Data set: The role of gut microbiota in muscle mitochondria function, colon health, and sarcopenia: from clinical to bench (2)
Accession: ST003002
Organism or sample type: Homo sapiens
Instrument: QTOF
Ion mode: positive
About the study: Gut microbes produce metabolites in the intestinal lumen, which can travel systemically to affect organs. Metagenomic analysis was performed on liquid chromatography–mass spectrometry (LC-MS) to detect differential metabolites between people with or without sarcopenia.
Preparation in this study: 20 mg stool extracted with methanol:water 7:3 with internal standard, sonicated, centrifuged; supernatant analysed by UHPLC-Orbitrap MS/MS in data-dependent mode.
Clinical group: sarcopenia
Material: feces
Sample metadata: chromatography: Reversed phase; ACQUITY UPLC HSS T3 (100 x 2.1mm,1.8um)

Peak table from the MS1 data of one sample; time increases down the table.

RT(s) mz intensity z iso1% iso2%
57 352.0 6.8e2 - - -
57 143.1 6.2e2 - - -
57 231.0 4.0e2 - - -
57 223.0 3.6e2 - - -
57 368.0 3.1e2 - - -
57 246.2 2.1e3 - - -
57 242.0 1.1e3 - - -
57 255.1 1.0e3 - - -
57 98.5 6.8e2 - - -
57 135.0 5.6e2 - - -
58 114.1 1.0e3 - - -
58 201.1 9.7e2 - - -
58 148.1 4.3e2 - - -
58 217.1 4.2e2 - - -
58 220.1 3.9e2 - - -
58 227.1 2.0e3 - - -
58 124.0 1.8e3 - - -
58 131.1 1.4e3 - - -
58 140.1 1.3e3 - - -
58 257.2 6.2e2 - - -
58 292.2 6.0e2 - - -
58 157.1 5.4e2 - - -
58 231.1 5.2e2 - - -
58 315.2 4.3e2 - - -
58 336.0 3.7e2 - - -
58 170.1 3.6e2 - - -
59 203.2 1.2e3 - - -
59 66.0 8.3e2 - - -
59 229.1 6.4e2 - - -
59 98.1 4.4e2 - - -
59 62.0 3.9e2 - - -
59 285.1 3.5e2 - - -
59 101.1 1.5e3 - - -
59 106.0 1.5e3 - - -
59 135.1 1.2e3 - - -
59 61.0 1.1e3 - - -
59 154.1 1.1e3 - - -
59 153.1 1.0e3 - - -
59 151.0 8.9e2 - - -
59 239.1 8.4e2 - - -
